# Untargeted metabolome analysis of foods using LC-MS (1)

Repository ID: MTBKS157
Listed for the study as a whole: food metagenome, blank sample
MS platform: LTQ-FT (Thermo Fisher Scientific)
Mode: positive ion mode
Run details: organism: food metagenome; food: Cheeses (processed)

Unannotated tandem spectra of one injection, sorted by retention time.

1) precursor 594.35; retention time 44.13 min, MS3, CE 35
LARGE (30-100%): m/z 337.228 / 365.259 / 577.375
SMALL (0-10%): m/z 183.101 / 230.106 / 252.151 / 440.292 / 462.253

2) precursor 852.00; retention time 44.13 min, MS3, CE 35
LARGE (30-100%): m/z 585.698 / 605.029 / 695.179 / 714.056 / 722.905 / 793.544 / 817.341 / 823.593
MEDIUM (10-30%): m/z 261.079 / 471.381

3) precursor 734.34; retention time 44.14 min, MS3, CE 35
LARGE (30-100%): m/z 647.296 / 725.322
MEDIUM (10-30%): m/z 716.468
SMALL (0-10%): m/z 541.963 / 556.400 / 567.278 / 638.229 / 648.213 / 670.105 / 677.695

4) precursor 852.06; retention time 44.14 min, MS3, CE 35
LARGE (30-100%): m/z 542.050 / 629.466 / 695.172 / 817.283 / 828.401
MEDIUM (10-30%): m/z 552.357 / 582.174 / 686.416 / 809.087 / 836.850

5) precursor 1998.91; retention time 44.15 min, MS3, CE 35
LARGE (30-100%): m/z 1835.711 / 1959.138 / 1969.665 / 1980.624 / 1983.737 / 1984.787 / 1997.193
MEDIUM (10-30%): m/z 1906.179 / 1960.698 / 1977.060

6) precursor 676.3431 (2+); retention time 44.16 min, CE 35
LARGE (30-100%): m/z 1089.555 / 1090.573
MEDIUM (10-30%): m/z 263.166 / 376.340 / 562.581 / 960.565 / 976.534 / 977.625
SMALL (0-10%): m/z 593.928 / 861.526

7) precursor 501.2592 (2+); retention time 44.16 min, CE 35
LARGE (30-100%): m/z 772.418 / 773.504
MEDIUM (10-30%): m/z 230.075
SMALL (0-10%): m/z 408.177 / 435.302 / 594.387

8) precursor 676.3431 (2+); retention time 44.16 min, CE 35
LARGE (30-100%): m/z 976.516 / 1089.598 / 1090.558
MEDIUM (10-30%): m/z 263.121 / 376.222 / 562.475 / 861.504 / 960.533 / 977.574 / 1091.693

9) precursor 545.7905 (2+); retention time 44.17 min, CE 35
LARGE (30-100%): m/z 480.280 / 812.473
MEDIUM (10-30%): m/z 406.767 / 536.815 / 741.477
SMALL (0-10%): m/z 466.271 / 471.440 / 478.274 / 613.396 / 959.544

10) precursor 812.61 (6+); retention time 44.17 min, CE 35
LARGE (30-100%): m/z 641.078 / 734.241 / 851.974 / 946.756 / 984.251 / 1927.700 / 1954.397 / 1975.736
MEDIUM (10-30%): m/z 795.311 / 1017.209

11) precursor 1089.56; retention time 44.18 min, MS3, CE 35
LARGE (30-100%): m/z 714.583 / 845.575 / 861.617 / 1071.590
MEDIUM (10-30%): m/z 645.409 / 764.563 / 829.632 / 926.577 / 1061.720
SMALL (0-10%): m/z 615.499

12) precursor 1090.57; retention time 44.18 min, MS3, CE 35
LARGE (30-100%): m/z 714.337 / 715.515 / 845.366 / 846.452 / 861.578 / 862.447 / 1072.475
MEDIUM (10-30%): m/z 696.504 / 1062.636 / 1071.490

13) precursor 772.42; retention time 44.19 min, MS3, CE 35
LARGE (30-100%): m/z 528.359 / 744.458 / 754.508
MEDIUM (10-30%): m/z 630.424
SMALL (0-10%): m/z 365.230 / 467.438 / 500.373 / 609.481 / 618.368 / 675.470

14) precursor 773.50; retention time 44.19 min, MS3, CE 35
LARGE (30-100%): m/z 529.301 / 745.394 / 755.513
MEDIUM (10-30%): m/z 528.362 / 631.373
SMALL (0-10%): m/z 365.255 / 484.485 / 501.349 / 658.486 / 676.544

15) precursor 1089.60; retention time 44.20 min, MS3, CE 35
LARGE (30-100%): m/z 714.491 / 845.560 / 861.468 / 1071.610
MEDIUM (10-30%): m/z 764.563 / 926.379 / 1061.484
SMALL (0-10%): m/z 696.456 / 829.582 / 958.488

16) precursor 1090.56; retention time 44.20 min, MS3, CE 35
LARGE (30-100%): m/z 714.381 / 715.406 / 845.496 / 846.552 / 861.700 / 862.709 / 1071.470 / 1072.720
MEDIUM (10-30%): m/z 876.457 / 1072.106

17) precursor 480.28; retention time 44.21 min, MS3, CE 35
LARGE (30-100%): m/z 415.049 / 423.801 / 442.311 / 466.336 / 471.562
MEDIUM (10-30%): m/z 391.764 / 402.358 / 406.823 / 416.325 / 457.585

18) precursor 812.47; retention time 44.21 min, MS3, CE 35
LARGE (30-100%): m/z 784.543
SMALL (0-10%): m/z 741.515 / 795.525

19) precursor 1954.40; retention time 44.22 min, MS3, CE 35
LARGE (30-100%): m/z 1811.033 / 1834.439 / 1888.783 / 1912.390 / 1927.322 / 1947.759 / 1948.981
MEDIUM (10-30%): m/z 1782.588 / 1929.781 / 1940.808

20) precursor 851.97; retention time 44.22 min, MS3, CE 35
LARGE (30-100%): m/z 298.852 / 712.107 / 731.367 / 736.508 / 792.494 / 827.770 / 842.976
MEDIUM (10-30%): m/z 556.504 / 713.429 / 793.670

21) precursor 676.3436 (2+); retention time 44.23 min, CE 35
LARGE (30-100%): m/z 976.540 / 1089.536 / 1090.589
MEDIUM (10-30%): m/z 263.181 / 376.210 / 562.477 / 960.517 / 977.641
SMALL (0-10%): m/z 593.922 / 861.505

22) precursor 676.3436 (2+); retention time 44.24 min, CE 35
LARGE (30-100%): m/z 976.559 / 1089.609 / 1090.618
MEDIUM (10-30%): m/z 263.132 / 376.276 / 562.540 / 594.145 / 960.629 / 977.592 / 1091.635

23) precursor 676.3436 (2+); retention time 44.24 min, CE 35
LARGE (30-100%): m/z 976.524 / 1089.582 / 1090.571
MEDIUM (10-30%): m/z 263.130 / 376.222 / 562.558 / 861.580 / 960.608 / 977.595 / 1091.621

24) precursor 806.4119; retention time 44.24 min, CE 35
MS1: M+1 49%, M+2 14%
LARGE (30-100%): m/z 489.256 / 562.262
MEDIUM (10-30%): m/z 245.171 / 560.283
SMALL (0-10%): m/z 392.207 / 534.352 / 659.420 / 788.383

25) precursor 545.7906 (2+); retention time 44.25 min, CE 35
LARGE (30-100%): m/z 480.258 / 812.491
MEDIUM (10-30%): m/z 406.724 / 536.815 / 741.449
SMALL (0-10%): m/z 279.250 / 466.257 / 471.304 / 613.403 / 959.582

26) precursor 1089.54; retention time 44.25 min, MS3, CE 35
LARGE (30-100%): m/z 714.510 / 845.456 / 861.496 / 1071.611
MEDIUM (10-30%): m/z 645.634 / 764.449 / 958.543 / 1061.616
SMALL (0-10%): m/z 617.365 / 829.584

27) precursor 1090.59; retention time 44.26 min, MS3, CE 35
LARGE (30-100%): m/z 714.511 / 715.549 / 846.598 / 862.614 / 1062.594 / 1072.670
MEDIUM (10-30%): m/z 765.040 / 830.777 / 845.477 / 861.665

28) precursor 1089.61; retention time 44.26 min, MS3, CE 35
LARGE (30-100%): m/z 714.424 / 845.432 / 861.470 / 1071.607
MEDIUM (10-30%): m/z 960.469 / 992.480 / 1061.633
SMALL (0-10%): m/z 645.373 / 843.572 / 958.688

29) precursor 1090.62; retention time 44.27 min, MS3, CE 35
LARGE (30-100%): m/z 714.451 / 715.498 / 846.594 / 862.563 / 1072.496
MEDIUM (10-30%): m/z 746.797 / 845.596 / 861.752 / 894.671 / 1021.570

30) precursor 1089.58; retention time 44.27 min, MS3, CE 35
LARGE (30-100%): m/z 714.531 / 845.511 / 861.619 / 1071.621
MEDIUM (10-30%): m/z 746.453 / 764.433 / 875.448 / 893.632 / 1061.466
SMALL (0-10%): m/z 696.620

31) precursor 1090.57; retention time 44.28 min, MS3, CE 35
LARGE (30-100%): m/z 714.457 / 715.430 / 845.455 / 846.520 / 861.397 / 862.593 / 1062.574 / 1072.580
MEDIUM (10-30%): m/z 696.655 / 765.416

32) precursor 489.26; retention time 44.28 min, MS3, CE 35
LARGE (30-100%): m/z 245.143

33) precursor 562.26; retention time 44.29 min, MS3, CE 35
LARGE (30-100%): m/z 534.316
MEDIUM (10-30%): m/z 392.273 / 415.252 / 463.230 / 491.359 / 517.289 / 544.324
SMALL (0-10%): m/z 348.986 / 420.214 / 443.313

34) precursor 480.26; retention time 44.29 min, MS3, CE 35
LARGE (30-100%): m/z 391.755 / 414.918 / 442.478 / 466.413 / 471.487
MEDIUM (10-30%): m/z 402.396 / 405.722 / 406.774 / 423.846 / 457.550

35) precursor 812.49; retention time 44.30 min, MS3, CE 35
LARGE (30-100%): m/z 784.512
MEDIUM (10-30%): m/z 741.512
SMALL (0-10%): m/z 795.472

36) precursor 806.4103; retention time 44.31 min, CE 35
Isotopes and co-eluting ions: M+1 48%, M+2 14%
LARGE (30-100%): m/z 489.272 / 562.286
MEDIUM (10-30%): m/z 245.118 / 534.397 / 560.405
SMALL (0-10%): m/z 392.301 / 659.475 / 788.483

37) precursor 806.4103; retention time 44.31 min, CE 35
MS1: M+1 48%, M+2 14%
LARGE (30-100%): m/z 489.232 / 562.327
MEDIUM (10-30%): m/z 245.079 / 490.259 / 560.331 / 563.358
SMALL (0-10%): m/z 534.323 / 561.425 / 659.371 / 788.411

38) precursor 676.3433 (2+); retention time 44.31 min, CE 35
LARGE (30-100%): m/z 976.519 / 1089.581 / 1090.546
MEDIUM (10-30%): m/z 263.158 / 376.303 / 562.519 / 861.469 / 960.534
SMALL (0-10%): m/z 588.339 / 977.651

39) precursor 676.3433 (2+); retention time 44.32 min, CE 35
LARGE (30-100%): m/z 976.540 / 1089.566 / 1090.597
MEDIUM (10-30%): m/z 263.197 / 376.243 / 562.596 / 594.074 / 861.494 / 960.459 / 977.536

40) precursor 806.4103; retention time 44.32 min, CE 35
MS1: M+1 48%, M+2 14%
LARGE (30-100%): m/z 489.335 / 490.296 / 562.350 / 563.310
MEDIUM (10-30%): m/z 245.144 / 246.079 / 491.266 / 560.333 / 561.312 / 564.326

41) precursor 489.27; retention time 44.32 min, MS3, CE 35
LARGE (30-100%): m/z 245.121

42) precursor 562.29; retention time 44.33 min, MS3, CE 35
LARGE (30-100%): m/z 491.350 / 517.336 / 534.387
MEDIUM (10-30%): m/z 262.224 / 392.148 / 463.153 / 544.356
SMALL (0-10%): m/z 415.255 / 473.406 / 493.400

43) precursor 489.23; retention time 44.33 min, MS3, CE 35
LARGE (30-100%): m/z 245.103

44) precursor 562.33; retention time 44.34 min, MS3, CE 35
LARGE (30-100%): m/z 491.363 / 534.330
MEDIUM (10-30%): m/z 349.262 / 392.161 / 415.185 / 420.324 / 463.233 / 517.348 / 544.451
SMALL (0-10%): m/z 316.150

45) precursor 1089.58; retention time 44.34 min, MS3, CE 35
LARGE (30-100%): m/z 714.438 / 845.540 / 861.598 / 1071.549
MEDIUM (10-30%): m/z 551.706 / 746.629 / 764.582 / 893.585 / 958.610 / 1061.643

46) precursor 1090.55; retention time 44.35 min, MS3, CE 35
LARGE (30-100%): m/z 714.374 / 715.505 / 845.547 / 861.433 / 1071.785 / 1072.725
MEDIUM (10-30%): m/z 846.545 / 862.517 / 1061.626 / 1071.169

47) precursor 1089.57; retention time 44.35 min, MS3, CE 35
LARGE (30-100%): m/z 714.544 / 845.565 / 861.554 / 1071.471
MEDIUM (10-30%): m/z 551.575 / 645.516 / 764.505 / 827.352 / 1061.618
SMALL (0-10%): m/z 627.555

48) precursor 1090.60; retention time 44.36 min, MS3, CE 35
LARGE (30-100%): m/z 714.285 / 715.539 / 846.634 / 862.580 / 1072.521
MEDIUM (10-30%): m/z 490.308 / 845.698 / 861.525 / 865.363 / 1062.398

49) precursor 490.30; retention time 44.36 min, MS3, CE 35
LARGE (30-100%): m/z 245.131 / 246.109

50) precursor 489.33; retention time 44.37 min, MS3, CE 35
LARGE (30-100%): m/z 245.165

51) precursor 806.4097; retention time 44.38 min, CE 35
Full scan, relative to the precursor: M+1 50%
LARGE (30-100%): m/z 489.219 / 562.362
MEDIUM (10-30%): m/z 245.095 / 534.368 / 560.377
SMALL (0-10%): m/z 392.237 / 420.247 / 659.341 / 788.470

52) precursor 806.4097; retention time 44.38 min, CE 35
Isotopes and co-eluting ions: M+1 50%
LARGE (30-100%): m/z 489.230 / 562.311
MEDIUM (10-30%): m/z 245.121 / 490.337 / 560.331 / 563.277
SMALL (0-10%): m/z 534.278 / 561.350 / 659.434 / 788.431

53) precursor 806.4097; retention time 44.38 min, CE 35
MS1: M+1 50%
LARGE (30-100%): m/z 489.271 / 490.253 / 563.315
MEDIUM (10-30%): m/z 245.128 / 491.240 / 560.318 / 561.338 / 562.282 / 564.375
SMALL (0-10%): m/z 535.325

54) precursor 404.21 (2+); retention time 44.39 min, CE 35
LARGE (30-100%): m/z 245.106 / 560.285 / 562.335 / 563.289
MEDIUM (10-30%): m/z 246.242 / 247.126 / 394.676 / 534.247 / 561.533 / 659.400

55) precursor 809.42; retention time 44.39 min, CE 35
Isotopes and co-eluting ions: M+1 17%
LARGE (30-100%): m/z 489.352 / 490.314 / 491.247 / 492.339 / 562.408 / 563.432 / 564.355
MEDIUM (10-30%): m/z 245.186 / 561.418 / 565.289

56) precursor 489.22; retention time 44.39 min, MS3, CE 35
LARGE (30-100%): m/z 245.121

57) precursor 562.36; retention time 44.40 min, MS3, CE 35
LARGE (30-100%): m/z 534.383
MEDIUM (10-30%): m/z 392.262 / 463.298 / 491.257 / 544.466
SMALL (0-10%): m/z 349.171 / 420.133 / 493.453 / 517.252 / 525.823

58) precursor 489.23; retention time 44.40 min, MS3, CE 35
LARGE (30-100%): m/z 245.071

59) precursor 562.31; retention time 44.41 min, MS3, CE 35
LARGE (30-100%): m/z 463.204 / 491.341 / 534.321
MEDIUM (10-30%): m/z 392.151 / 420.305 / 475.300 / 517.254 / 543.678 / 544.409
SMALL (0-10%): m/z 415.193

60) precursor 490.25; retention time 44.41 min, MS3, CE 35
LARGE (30-100%): m/z 245.105 / 246.100
SMALL (0-10%): m/z 227.198 / 393.462

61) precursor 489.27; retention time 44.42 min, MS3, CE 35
LARGE (30-100%): m/z 245.216
SMALL (0-10%): m/z 392.233

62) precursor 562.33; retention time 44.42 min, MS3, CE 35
LARGE (30-100%): m/z 491.304 / 534.335
MEDIUM (10-30%): m/z 420.342 / 463.352 / 517.255 / 544.375
SMALL (0-10%): m/z 245.015 / 392.268 / 415.184 / 475.070

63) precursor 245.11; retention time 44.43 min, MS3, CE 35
LARGE (30-100%): m/z 147.972 / 227.142
MEDIUM (10-30%): m/z 69.995 / 199.062 / 217.056
SMALL (0-10%): m/z 83.933

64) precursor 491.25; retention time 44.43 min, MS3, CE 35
LARGE (30-100%): m/z 245.213 / 246.255 / 247.118

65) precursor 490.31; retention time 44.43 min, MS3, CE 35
LARGE (30-100%): m/z 245.081 / 246.173
SMALL (0-10%): m/z 393.342

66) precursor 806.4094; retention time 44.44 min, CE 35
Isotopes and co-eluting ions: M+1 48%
LARGE (30-100%): m/z 489.265 / 562.376
MEDIUM (10-30%): m/z 245.119 / 490.266 / 560.293 / 561.538 / 563.356
SMALL (0-10%): m/z 534.286 / 659.375 / 788.410

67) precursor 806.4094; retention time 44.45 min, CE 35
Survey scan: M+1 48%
LARGE (30-100%): m/z 489.286 / 490.275 / 563.254
MEDIUM (10-30%): m/z 245.130 / 491.210 / 560.362 / 561.343 / 562.316
SMALL (0-10%): m/z 564.270 / 789.506

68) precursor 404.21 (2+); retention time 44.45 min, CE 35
LARGE (30-100%): m/z 245.190 / 560.339 / 562.309 / 563.305
MEDIUM (10-30%): m/z 247.021 / 534.301 / 659.402
SMALL (0-10%): m/z 394.813 / 489.322 / 561.272

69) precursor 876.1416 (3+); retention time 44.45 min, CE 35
LARGE (30-100%): m/z 1924.996 / 1942.858 / 1958.764 / 1971.520 / 1977.968 / 1991.359 / 1994.585
MEDIUM (10-30%): m/z 1921.740 / 1927.898 / 1964.453

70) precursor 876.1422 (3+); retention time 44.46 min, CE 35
LARGE (30-100%): m/z 852.544 / 1206.866 / 1939.876 / 1951.499 / 1962.003 / 1980.288 / 1989.115 / 1999.553
MEDIUM (10-30%): m/z 1926.055 / 1972.839

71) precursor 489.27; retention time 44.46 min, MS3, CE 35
LARGE (30-100%): m/z 245.119

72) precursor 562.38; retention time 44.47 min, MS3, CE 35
LARGE (30-100%): m/z 534.308
MEDIUM (10-30%): m/z 392.188 / 463.221 / 491.309 / 517.333 / 544.467
SMALL (0-10%): m/z 245.058 / 316.056 / 415.187 / 420.274

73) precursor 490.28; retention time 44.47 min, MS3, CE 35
LARGE (30-100%): m/z 245.111 / 246.206

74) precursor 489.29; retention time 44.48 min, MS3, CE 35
LARGE (30-100%): m/z 245.156

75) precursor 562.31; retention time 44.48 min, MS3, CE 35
LARGE (30-100%): m/z 491.335 / 534.314
MEDIUM (10-30%): m/z 245.159 / 392.174 / 420.299 / 463.216 / 517.374 / 544.484
SMALL (0-10%): m/z 349.223 / 435.226

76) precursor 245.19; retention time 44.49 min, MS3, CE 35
LARGE (30-100%): m/z 147.895 / 227.143
MEDIUM (10-30%): m/z 69.978 / 199.155
SMALL (0-10%): m/z 115.772 / 129.867 / 182.826 / 217.133

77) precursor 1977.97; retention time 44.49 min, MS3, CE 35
LARGE (30-100%): m/z 1946.902
MEDIUM (10-30%): m/z 1879.666 / 1943.229 / 1956.239 / 1961.999 / 1971.094
SMALL (0-10%): m/z 1866.411 / 1872.844 / 1917.065 / 1934.356

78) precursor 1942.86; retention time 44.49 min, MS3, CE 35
LARGE (30-100%): m/z 1909.408 / 1910.759 / 1919.216 / 1922.526 / 1928.920 / 1937.932 / 1939.607
MEDIUM (10-30%): m/z 1858.615 / 1889.135 / 1895.292

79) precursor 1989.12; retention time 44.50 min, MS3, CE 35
LARGE (30-100%): m/z 1964.500 / 1968.537 / 1982.485
MEDIUM (10-30%): m/z 1926.596 / 1938.896 / 1948.267 / 1954.041 / 1961.612 / 1963.667 / 1974.481

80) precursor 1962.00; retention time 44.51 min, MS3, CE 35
LARGE (30-100%): m/z 1852.810 / 1918.360 / 1939.582 / 1941.948
MEDIUM (10-30%): m/z 1927.969 / 1932.180 / 1942.569 / 1954.644
SMALL (0-10%): m/z 1935.300 / 1948.846

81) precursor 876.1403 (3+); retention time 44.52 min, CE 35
LARGE (30-100%): m/z 1935.322 / 1965.059
MEDIUM (10-30%): m/z 1941.605 / 1961.919 / 1983.988
SMALL (0-10%): m/z 1948.195 / 1951.420 / 1986.911 / 1988.688 / 1997.832

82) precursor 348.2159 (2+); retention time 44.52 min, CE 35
LARGE (30-100%): m/z 469.356
MEDIUM (10-30%): m/z 199.034 / 226.988 / 470.361 / 530.393 / 582.462
SMALL (0-10%): m/z 325.311 / 583.539

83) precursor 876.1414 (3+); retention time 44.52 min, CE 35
LARGE (30-100%): m/z 852.520 / 1206.849
MEDIUM (10-30%): m/z 662.080 / 853.561 / 887.970 / 888.591 / 1041.804 / 1156.586 / 1197.966
SMALL (0-10%): m/z 782.973

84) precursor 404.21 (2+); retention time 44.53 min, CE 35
LARGE (30-100%): m/z 245.128 / 560.297 / 562.271
MEDIUM (10-30%): m/z 247.031 / 563.404 / 659.347
SMALL (0-10%): m/z 219.073 / 394.860 / 489.320 / 534.357

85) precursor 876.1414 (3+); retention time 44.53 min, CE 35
LARGE (30-100%): m/z 1887.091 / 1931.795 / 1959.314 / 1963.415 / 1967.811 / 1973.177
MEDIUM (10-30%): m/z 1913.216 / 1944.741 / 1970.468 / 1988.583

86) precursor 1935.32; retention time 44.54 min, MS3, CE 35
LARGE (30-100%): m/z 1850.364
MEDIUM (10-30%): m/z 1831.156 / 1852.578 / 1854.864 / 1875.091 / 1882.492 / 1887.049 / 1919.181 / 1921.865 / 1930.669

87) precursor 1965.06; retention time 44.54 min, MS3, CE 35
LARGE (30-100%): m/z 1801.918 / 1872.961 / 1888.988 / 1890.608 / 1893.458 / 1912.976 / 1941.741 / 1946.771 / 1948.513 / 1961.769

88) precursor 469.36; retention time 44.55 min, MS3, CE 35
LARGE (30-100%): m/z 304.180 / 322.331 / 452.210
MEDIUM (10-30%): m/z 259.246 / 276.249 / 287.291 / 305.288 / 433.352
SMALL (0-10%): m/z 157.067 / 453.341

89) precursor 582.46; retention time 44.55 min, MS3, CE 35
LARGE (30-100%): m/z 253.271 / 270.336 / 400.343 / 417.430 / 435.385 / 548.638
MEDIUM (10-30%): m/z 235.330 / 236.211 / 401.546 / 547.307

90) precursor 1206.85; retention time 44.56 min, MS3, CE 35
LARGE (30-100%): m/z 1189.006 / 1189.795 / 1192.865
MEDIUM (10-30%): m/z 719.279 / 1041.633 / 1092.417 / 1150.245 / 1175.503 / 1180.877 / 1184.461

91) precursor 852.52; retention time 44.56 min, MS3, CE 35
LARGE (30-100%): m/z 620.444 / 638.468 / 834.685
MEDIUM (10-30%): m/z 409.371 / 537.433 / 576.400 / 594.480 / 610.440 / 755.433 / 808.757

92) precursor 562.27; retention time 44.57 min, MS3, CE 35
LARGE (30-100%): m/z 534.259
MEDIUM (10-30%): m/z 392.216 / 415.248 / 420.342 / 463.288 / 491.301 / 517.434 / 544.272
SMALL (0-10%): m/z 245.116 / 349.103

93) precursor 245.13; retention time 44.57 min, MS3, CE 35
LARGE (30-100%): m/z 147.979 / 227.082
MEDIUM (10-30%): m/z 69.990 / 217.185
SMALL (0-10%): m/z 115.225 / 157.798 / 199.201

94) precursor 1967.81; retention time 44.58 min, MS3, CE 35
LARGE (30-100%): m/z 1902.286 / 1920.165 / 1925.940 / 1930.740 / 1937.595 / 1946.191 / 1957.713 / 1960.828
MEDIUM (10-30%): m/z 1817.348 / 1957.111

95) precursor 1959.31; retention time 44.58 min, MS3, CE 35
LARGE (30-100%): m/z 1874.218 / 1937.764
MEDIUM (10-30%): m/z 1813.936 / 1904.515 / 1905.953 / 1909.968 / 1911.170 / 1911.995 / 1935.977 / 1947.797

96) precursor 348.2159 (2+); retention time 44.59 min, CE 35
LARGE (30-100%): m/z 469.364
MEDIUM (10-30%): m/z 199.069 / 227.033 / 470.438 / 530.439 / 582.436
SMALL (0-10%): m/z 166.090 / 325.340 / 339.445 / 583.434

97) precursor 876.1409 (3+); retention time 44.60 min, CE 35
LARGE (30-100%): m/z 1961.804 / 1986.904 / 1993.142
MEDIUM (10-30%): m/z 852.534 / 1206.658 / 1833.817 / 1921.281 / 1944.392 / 1971.723 / 1987.600

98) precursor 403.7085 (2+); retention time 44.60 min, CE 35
LARGE (30-100%): m/z 245.183 / 562.273
MEDIUM (10-30%): m/z 247.050 / 534.336 / 560.264 / 659.422
SMALL (0-10%): m/z 219.238 / 318.104 / 394.733 / 489.329

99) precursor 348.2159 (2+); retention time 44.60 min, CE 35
LARGE (30-100%): m/z 469.336 / 470.410
MEDIUM (10-30%): m/z 199.076 / 227.048 / 530.401 / 582.450 / 583.413
SMALL (0-10%): m/z 166.075 / 325.353 / 531.440

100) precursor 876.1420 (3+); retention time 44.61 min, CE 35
LARGE (30-100%): m/z 852.571 / 1206.958
MEDIUM (10-30%): m/z 662.064 / 782.907 / 805.034 / 853.491 / 888.215 / 1197.901 / 1986.988
SMALL (0-10%): m/z 834.572
